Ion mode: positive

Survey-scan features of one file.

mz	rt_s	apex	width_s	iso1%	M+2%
731.693	1059	2.6e1	5	-	-
1058.748	1059	1.7e1	3	-	-
680.680	1060	6.0e1	5	-	-
534.483	1060	5.9e1	7	-	-
938.745	1060	5.3e1	13	-	-
696.646	1060	5.3e1	6	-	-
549.496	1060	5.2e1	4	-	-
809.848	1060	5.2e1	9	-	-
1314.735	1060	4.6e1	9	-	-
1074.730	1060	4.6e1	7	-	-
544.471	1060	3.2e1	4	-	-
326.867	1060	2.7e1	4	-	-
1008.761	1060	2.6e1	6	-	-
719.851	1060	2.1e1	4	-	-
1111.748	1060	2.0e1	5	-	-
628.575	1060	7.0e1	5	-	-
589.540	1060	5.8e1	4	-	-
605.887	1060	5.3e1	14	-	-
870.767	1060	5.2e1	10	-	-
683.606	1060	4.9e1	11	-	-
587.507	1060	4.5e1	4	-	-
401.932	1060	3.9e1	7	-	-
1450.696	1060	3.8e1	4	-	-
725.659	1060	3.6e1	4	-	-
667.574	1060	3.6e1	5	-	-
570.581	1060	3.1e1	4	-	-
514.516	1060	2.6e1	6	-	-
582.847	1060	2.2e1	9	-	-
491.422	1060	2.1e1	5	-	-
741.853	1061	4.4e1	3	-	-
728.682	1061	4.4e1	6	-	-
511.487	1061	3.0e1	4	-	-
484.472	1061	2.6e1	3	-	-
1179.749	1061	2.1e1	5	-	-
1353.726	1061	1.7e1	5	-	-
643.572	1061	6.3e1	5	-	-
561.501	1061	6.1e1	12	-	-
732.694	1061	5.3e1	4	-	-
504.443	1061	3.8e1	9	-	-
726.668	1061	3.5e1	4	-	-
653.546	1061	3.4e1	5	-	-
446.879	1061	2.9e1	3	-	-
481.451	1061	2.0e1	6	-	-
739.664	1061	1.9e1	4	-	-
549.507	1062	5.8e1	5	-	-
537.906	1062	4.7e1	8	-	-
518.458	1062	4.6e1	5	-	-
570.481	1062	2.9e1	6	-	-
808.808	1062	2.5e1	4	-	-
804.799	1062	2.2e1	5	-	-
923.806	1062	2.1e1	6	-	-
686.628	1062	6.8e1	3	-	-
655.583	1062	5.3e1	3	-	-
507.454	1062	3.7e1	11	-	-
557.457	1062	3.3e1	3	-	-
975.802	1062	2.8e1	5	-	-
500.513	1062	2.3e1	3	-	-
675.645	1063	6.2e1	11	-	-
802.777	1063	6.1e1	8	-	-
584.483	1063	3.2e1	5	-	-
480.445	1063	3.1e1	8	-	-
796.748	1063	2.8e1	4	-	-
1210.690	1063	2.3e1	5	-	-
476.414	1063	1.9e1	7	-	-
560.506	1063	7.3e1	6	-	-
614.555	1063	6.8e1	3	-	-
526.516	1063	6.3e1	8	-	-
1074.710	1063	3.1e1	6	-	-
470.461	1063	2.4e1	4	-	-
481.438	1063	2.2e1	8	-	-
294.938	1063	1.7e1	5	-	-
1126.747	1063	1.6e1	3	-	-
469.918	1064	6.4e1	10	-	-
668.600	1064	6.1e1	11	-	-
627.550	1064	5.3e1	5	-	-
748.730	1064	4.2e1	5	-	-
519.451	1064	3.4e1	8	-	-
1246.725	1064	3.3e1	5	-	-
1045.748	1064	2.0e1	4	-	-
585.601	1064	1.7e1	3	-	-
510.491	1064	6.6e1	4	-	-
712.649	1064	6.3e1	8	-	-
494.459	1064	4.6e1	13	-	-
523.489	1064	4.5e1	8	-	-
509.473	1064	3.7e1	5	-	-
694.489	1064	3.4e1	4	-	-
492.444	1064	3.3e1	9	-	-
157.084	1064	3.2e1	4	-	-
945.794	1064	2.8e1	4	-	-
539.526	1065	7.2e1	6	-	-
686.642	1065	7.1e1	6	-	-
671.608	1065	6.1e1	6	-	-
573.501	1065	5.3e1	14	-	-
572.506	1065	5.2e1	4	-	-
511.496	1065	3.6e1	6	-	-
544.470	1065	3.6e1	3	-	-
482.463	1065	3.5e1	6	-	-
484.479	1065	3.4e1	4	-	-
466.439	1065	3.0e1	4	-	-
583.482	1065	2.9e1	3	-	-
468.443	1065	2.7e1	6	-	-
443.322	1065	1.9e1	3	-	-
782.729	1065	1.7e1	3	-	-
553.539	1066	6.8e1	8	-	-
587.509	1066	5.9e1	3	-	-
701.641	1066	5.5e1	5	-	-
533.466	1066	5.0e1	6	-	-
498.488	1066	4.9e1	14	-	-
744.709	1066	4.7e1	5	-	-
506.459	1066	4.3e1	7	-	-
575.516	1066	6.9e1	13	-	-
563.525	1066	6.7e1	3	-	-
730.695	1066	6.4e1	10	-	-
615.548	1066	6.0e1	4	-	-
586.512	1066	6.0e1	10	-	-
532.466	1066	5.3e1	5	-	-
585.505	1066	4.6e1	5	-	-
559.480	1066	4.5e1	3	-	-
738.672	1066	2.9e1	4	-	-
768.706	1066	2.5e1	6	-	-
686.439	1066	2.2e1	4	-	-
491.422	1066	2.0e1	4	-	-
687.631	1067	6.7e1	6	-	-
714.662	1067	6.0e1	6	-	-
512.505	1067	5.8e1	10	-	-
558.490	1067	5.0e1	5	-	-
542.543	1067	4.4e1	6	-	-
528.548	1067	3.0e1	3	-	-
505.437	1067	2.8e1	5	-	-
629.557	1067	6.8e1	12	-	-
561.493	1067	6.1e1	3	-	-
508.471	1067	5.1e1	8	-	-
421.327	1067	3.0e1	4	-	-
393.287	1067	2.1e1	4	-	-
560.494	1068	6.8e1	4	-	-
152.952	1069	6.2e1	2	-	-
488.816	1069	5.2e1	4	-	-
107.961	1069	5.1e1	2	-	-
117.959	1069	4.9e1	3	-	-
611.646	1069	2.7e1	3	-	-
140.957	1070	6.7e1	5	-	-
109.962	1070	5.6e1	3	-	-
422.793	1070	5.1e1	2	-	-
108.961	1070	3.4e1	4	-	-
126.966	1070	6.4e1	3	-	-
420.778	1071	6.0e1	7	-	-
368.806	1071	1.9e1	2	-	-
239.889	1071	6.5e1	6	-	-
169.975	1071	6.2e1	5	-	-
109.018	1071	2.3e1	11	-	-
112.960	1072	5.5e1	5	-	-
163.988	1072	4.2e1	8	-	-
479.714	1072	2.9e1	5	-	-
341.898	1072	2.3e1	3	-	-
356.800	1072	1.7e1	4	-	-
274.857	1073	6.9e1	5	-	-
215.882	1073	2.0e1	6	-	-
293.852	1073	4.9e1	4	-	-
425.763	1073	3.5e1	3	-	-
291.858	1073	2.6e1	4	-	-
117.931	1073	2.2e1	4	-	-
362.775	1073	1.7e1	3	-	-
174.952	1074	6.5e1	3	-	-
133.927	1074	6.3e1	3	-	-
223.987	1074	5.9e1	4	-	-
434.695	1074	2.6e1	4	-	-
367.769	1074	2.0e1	4	-	-
175.950	1074	2.7e1	3	-	-
129.950	1074	2.5e1	5	-	-
160.951	1074	2.1e1	3	-	-
437.772	1074	2.1e1	4	-	-
112.957	1075	6.5e1	17	-	-
140.950	1075	2.9e1	4	-	-
453.774	1075	6.1e1	3	-	-
156.969	1075	5.5e1	7	-	-
408.782	1075	5.4e1	10	-	-
376.793	1075	2.1e1	5	-	-
122.962	1075	1.5e1	6	-	-
287.882	1076	6.9e1	7	-	-
304.882	1076	4.6e1	4	-	-
126.962	1076	4.4e1	3	-	-
363.784	1076	4.2e1	4	-	-
110.518	1076	4.1e1	10	-	-
137.986	1076	2.7e1	6	-	-
152.994	1076	2.2e1	8	-	-
122.967	1076	1.6e1	4	-	-
488.739	1076	1.3e1	3	-	-
115.961	1076	4.0e1	4	-	-
117.936	1076	3.6e1	3	-	-
171.994	1077	6.5e1	3	-	-
127.449	1077	1.6e1	4	-	-
146.976	1077	4.2e1	10	-	-
232.945	1077	2.4e1	4	-	-
455.763	1078	2.8e1	3	-	-
420.770	1078	1.6e1	3	-	-
557.691	1078	1.5e1	4	-	-
457.766	1078	1.4e1	3	-	-
223.907	1078	3.6e1	5	-	-
173.947	1078	1.5e1	4	-	-
305.862	1079	6.1e1	3	-	-
